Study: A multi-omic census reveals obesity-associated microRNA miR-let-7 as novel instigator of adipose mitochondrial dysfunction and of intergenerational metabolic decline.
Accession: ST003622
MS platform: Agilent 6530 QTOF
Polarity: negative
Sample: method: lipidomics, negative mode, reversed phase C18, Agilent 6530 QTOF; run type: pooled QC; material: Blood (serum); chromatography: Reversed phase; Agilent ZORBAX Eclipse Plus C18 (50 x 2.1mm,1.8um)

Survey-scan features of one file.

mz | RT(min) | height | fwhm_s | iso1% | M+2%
538.485 | 5.01 | 1.3e3 | 11 | - | -
1052.574 | 5.01 | 1.2e3 | 3 | - | -
571.511 | 5.01 | 1.1e3 | 9 | - | -
352.216 | 5.02 | 2.1e3 | 21 | - | -
439.380 | 5.02 | 1.5e3 | 35 | - | -
321.006 | 5.03 | 1.1e3 | 8 | - | -
288.020 | 5.03 | 1.2e3 | 4 | - | -
570.511 | 5.04 | 3.0e3 | 7 | - | -
225.007 | 5.04 | 2.4e3 | 5 | - | -
269.248 | 5.04 | 2.1e3 | 17 | - | -
852.574 | 5.04 | 2.1e3 | 7 | 66 | 40
577.448 | 5.04 | 2.0e3 | 9 | - | -
254.223 | 5.04 | 1.2e3 | 13 | - | -
165.043 | 5.05 | 2.7e3 | 6 | - | -
300.013 | 5.05 | 1.7e3 | 18 | - | -
1144.586 | 5.05 | 1.2e3 | 3 | - | -
1062.583 | 5.06 | 2.6e3 | 3 | 56 | -
225.062 | 5.06 | 2.3e3 | 5 | - | -
1056.568 | 5.06 | 1.9e3 | 5 | 53 | -
353.208 | 5.06 | 1.7e3 | 14 | - | -
1138.570 | 5.07 | 1.3e3 | 4 | 85 | -
217.123 | 5.08 | 2.2e3 | 4 | - | -
761.583 | 5.08 | 2.2e3 | 6 | - | -
283.034 | 5.08 | 2.1e3 | 5 | - | -
694.485 | 5.08 | 1.3e3 | 6 | 56 | -
91.025 | 5.08 | 1.2e3 | 7 | - | -
568.496 | 5.08 | 2.0e3 | 7 | 47 | -
195.084 | 5.08 | 1.5e3 | 4 | - | -
916.585 | 5.08 | 1.1e3 | 4 | 53 | -
155.004 | 5.09 | 3.2e3 | 19 | - | -
761.592 | 5.09 | 2.3e3 | 8 | - | -
688.494 | 5.09 | 2.1e3 | 6 | 44 | -
718.483 | 5.09 | 1.5e3 | 6 | - | -
203.033 | 5.09 | 1.4e3 | 8 | - | -
1656.133 | 5.10 | 2.2e3 | 5 | 96 | 57
128.037 | 5.10 | 1.3e3 | 37 | - | -
410.316 | 5.10 | 1.2e3 | 19 | - | -
760.492 | 5.11 | 3.2e3 | 6 | 61 | -
309.180 | 5.11 | 2.1e3 | 10 | - | -
720.501 | 5.11 | 1.4e3 | 11 | - | -
764.514 | 5.13 | 1.6e3 | 5 | 44 | -
176.059 | 5.13 | 1.3e3 | 17 | - | -
852.571 | 5.13 | 1.5e3 | 8 | - | -
309.185 | 5.13 | 1.5e3 | 8 | - | -
195.047 | 5.13 | 1.4e3 | 3 | - | -
156.031 | 5.13 | 1.3e3 | 12 | - | -
830.577 | 5.14 | 1.5e3 | 13 | 80 | 88
1480.884 | 5.14 | 1.2e3 | 8 | 98 | 52
212.100 | 5.14 | 1.2e3 | 9 | - | -
156.029 | 5.14 | 1.1e3 | 6 | - | -
966.001 | 5.15 | 1.1e3 | 31 | - | -
873.588 | 5.15 | 1.1e3 | 10 | - | -
236.974 | 5.16 | 1.9e3 | 10 | - | -
728.560 | 5.16 | 1.2e3 | 13 | - | -
232.977 | 5.16 | 1.1e3 | 10 | - | -
901.590 | 5.17 | 3.0e3 | 13 | 45 | -
872.578 | 5.18 | 1.8e3 | 2 | - | -
878.588 | 5.18 | 1.3e3 | 7 | - | -
221.011 | 5.18 | 1.1e3 | 5 | - | -
778.541 | 5.18 | 2.0e3 | 10 | 45 | -
850.562 | 5.19 | 3.1e3 | 8 | 67 | -
919.554 | 5.19 | 2.1e3 | 7 | 43 | -
1670.132 | 5.19 | 1.6e3 | 5 | 94 | 77
292.025 | 5.22 | 1.7e3 | 5 | - | -
292.059 | 5.22 | 1.2e3 | 5 | - | -
421.331 | 5.23 | 2.0e3 | 8 | 35 | -
135.032 | 5.23 | 2.0e3 | 18 | - | -
212.101 | 5.23 | 1.8e3 | 8 | - | -
1649.139 | 5.23 | 1.6e3 | 12 | - | -
999.568 | 5.23 | 1.6e3 | 8 | - | -
1005.584 | 5.23 | 1.7e3 | 8 | - | -
171.135 | 5.23 | 1.6e3 | 7 | - | -
1022.566 | 5.23 | 1.3e3 | 10 | 64 | -
855.582 | 5.23 | 1.1e3 | 9 | - | -
335.220 | 5.24 | 1.8e3 | 5 | - | -
998.565 | 5.25 | 2.2e3 | 9 | - | -
203.031 | 5.25 | 1.4e3 | 4 | - | -
1028.584 | 5.25 | 1.3e3 | 8 | 66 | -
1004.584 | 5.26 | 2.7e3 | 7 | - | -
872.597 | 5.26 | 1.7e3 | 13 | - | -
195.088 | 5.26 | 1.4e3 | 15 | - | -
744.498 | 5.27 | 1.3e3 | 3 | - | -
1625.144 | 5.28 | 2.0e3 | 13 | - | -
288.022 | 5.28 | 1.4e3 | 5 | - | -
594.511 | 5.28 | 1.8e3 | 8 | - | -
447.347 | 5.29 | 2.3e3 | 6 | - | -
217.122 | 5.29 | 1.9e3 | 7 | - | -
269.097 | 5.29 | 1.7e3 | 3 | - | -
306.030 | 5.29 | 1.5e3 | 6 | - | -
896.573 | 5.30 | 2.4e3 | 19 | - | -
744.594 | 5.30 | 1.9e3 | 6 | 46 | -
309.181 | 5.30 | 1.6e3 | 10 | - | -
655.530 | 5.31 | 3.2e3 | 6 | 46 | -
297.084 | 5.31 | 1.2e3 | 8 | - | -
203.031 | 5.32 | 1.7e3 | 3 | - | -
1626.159 | 5.32 | 1.7e3 | 19 | - | -
795.580 | 5.32 | 1.6e3 | 5 | - | -
577.448 | 5.32 | 2.1e3 | 9 | 46 | -
269.093 | 5.32 | 1.5e3 | 3 | - | -
902.605 | 5.32 | 1.4e3 | 7 | - | -
155.005 | 5.33 | 2.4e3 | 10 | - | -
843.911 | 5.33 | 1.9e3 | 3 | - | -
305.220 | 5.33 | 1.8e3 | 5 | - | -
283.035 | 5.33 | 1.8e3 | 2 | - | -
212.103 | 5.33 | 1.3e3 | 8 | - | -
579.392 | 5.33 | 1.3e3 | 3 | - | -
921.577 | 5.33 | 1.1e3 | 7 | - | -
138.023 | 5.33 | 1.1e3 | 23 | - | -
769.556 | 5.34 | 1.7e3 | 18 | - | -
225.007 | 5.35 | 1.3e3 | 5 | - | -
743.575 | 5.35 | 1.1e3 | 5 | - | -
720.500 | 5.36 | 1.7e3 | 8 | 64 | -
920.567 | 5.36 | 1.7e3 | 8 | - | -
668.509 | 5.36 | 1.2e3 | 6 | 53 | -
563.433 | 5.36 | 1.1e3 | 7 | - | -
746.551 | 5.36 | 1.1e3 | 7 | - | -
657.544 | 5.37 | 2.6e3 | 7 | 54 | -
973.597 | 5.37 | 2.1e3 | 8 | 52 | -
1650.160 | 5.37 | 1.5e3 | 9 | 95 | 63
732.499 | 5.37 | 3.0e3 | 6 | 68 | -
897.580 | 5.37 | 1.4e3 | 13 | - | -
644.548 | 5.37 | 1.3e3 | 7 | - | -
579.402 | 5.37 | 1.1e3 | 4 | - | -
844.819 | 5.38 | 1.6e3 | 3 | - | -
1024.579 | 5.38 | 1.4e3 | 11 | 70 | -
507.361 | 5.38 | 1.2e3 | 12 | - | -
708.498 | 5.38 | 1.2e3 | 12 | - | -
1030.596 | 5.39 | 2.3e3 | 8 | 55 | -
203.032 | 5.39 | 1.8e3 | 9 | - | -
219.007 | 5.40 | 1.3e3 | 11 | - | -
1468.885 | 5.40 | 1.1e3 | 6 | 82 | -
745.531 | 5.41 | 2.6e3 | 6 | - | -
1082.583 | 5.42 | 1.2e3 | 12 | 63 | -
1000.579 | 5.42 | 2.2e3 | 13 | 59 | -
269.249 | 5.42 | 1.9e3 | 12 | - | -
912.594 | 5.42 | 1.7e3 | 7 | - | -
1088.600 | 5.42 | 1.5e3 | 8 | 62 | -
792.858 | 5.42 | 1.4e3 | 39 | - | -
291.011 | 5.43 | 2.2e3 | 8 | - | -
469.030 | 5.43 | 1.5e3 | 7 | - | -
1627.164 | 5.43 | 1.2e3 | 18 | - | -
734.513 | 5.44 | 2.0e3 | 7 | 56 | -
770.530 | 5.44 | 1.7e3 | 2 | - | -
341.120 | 5.44 | 1.1e3 | 7 | - | -
539.000 | 5.44 | 1.1e3 | 6 | - | -
638.471 | 5.45 | 2.4e3 | 5 | 31 | -
269.094 | 5.45 | 1.8e3 | 8 | - | -
913.595 | 5.45 | 1.4e3 | 5 | - | -
195.084 | 5.45 | 1.3e3 | 5 | - | -
815.626 | 5.46 | 1.8e3 | 8 | - | -
300.012 | 5.46 | 1.7e3 | 47 | - | -
282.256 | 5.46 | 1.6e3 | 11 | - | -
253.034 | 5.46 | 1.2e3 | 15 | - | -
771.519 | 5.46 | 1.2e3 | 6 | - | -
579.395 | 5.47 | 1.3e3 | 4 | - | -
770.519 | 5.47 | 2.3e3 | 6 | 54 | 29
353.211 | 5.47 | 1.6e3 | 22 | - | -
254.223 | 5.47 | 1.1e3 | 32 | - | -
746.529 | 5.48 | 2.8e3 | 12 | - | -
832.596 | 5.48 | 2.5e3 | 8 | - | -
171.137 | 5.48 | 1.6e3 | 9 | - | -
800.581 | 5.48 | 1.6e3 | 8 | 64 | -
1602.163 | 5.48 | 1.4e3 | 7 | 105 | -
288.014 | 5.49 | 1.4e3 | 4 | - | -
335.223 | 5.49 | 1.3e3 | 4 | - | -
365.268 | 5.49 | 1.2e3 | 7 | - | -
977.584 | 5.50 | 2.0e3 | 13 | - | -
1660.168 | 5.51 | 1.6e3 | 8 | 99 | -
236.974 | 5.52 | 1.4e3 | 12 | - | -
690.511 | 5.52 | 1.2e3 | 6 | 50 | -
203.035 | 5.52 | 1.4e3 | 4 | - | -
449.153 | 5.52 | 1.2e3 | 16 | - | -
802.593 | 5.53 | 2.5e3 | 9 | 64 | -
520.912 | 5.53 | 1.5e3 | 62 | - | -
155.003 | 5.54 | 2.7e3 | 10 | - | -
213.090 | 5.54 | 1.2e3 | 2 | - | -
803.613 | 5.55 | 1.2e3 | 6 | - | -
269.093 | 5.56 | 1.5e3 | 5 | - | -
217.126 | 5.57 | 2.1e3 | 8 | - | -
903.602 | 5.57 | 1.6e3 | 14 | - | -
186.042 | 5.57 | 1.6e3 | 9 | - | -
916.595 | 5.57 | 1.4e3 | 16 | - | -
876.557 | 5.57 | 1.5e3 | 9 | - | -
203.031 | 5.57 | 1.3e3 | 2 | - | -
210.041 | 5.57 | 1.3e3 | 10 | - | -
155.028 | 5.57 | 1.1e3 | 5 | - | -
283.033 | 5.58 | 2.1e3 | 10 | - | -
285.184 | 5.59 | 1.8e3 | 34 | - | -
365.266 | 5.59 | 1.3e3 | 13 | - | -
856.603 | 5.60 | 2.5e3 | 17 | - | -
1058.583 | 5.60 | 2.0e3 | 13 | 57 | 24
212.102 | 5.60 | 1.5e3 | 8 | - | -
435.346 | 5.60 | 1.1e3 | 17 | - | -
165.043 | 5.61 | 2.6e3 | 5 | - | -
353.215 | 5.61 | 1.3e3 | 4 | - | -
338.237 | 5.61 | 1.1e3 | 7 | - | -
841.610 | 5.61 | 3.0e3 | 4 | - | -
1064.601 | 5.61 | 2.4e3 | 9 | 62 | 26
225.064 | 5.61 | 2.1e3 | 8 | - | -
908.600 | 5.61 | 1.5e3 | 7 | 60 | -
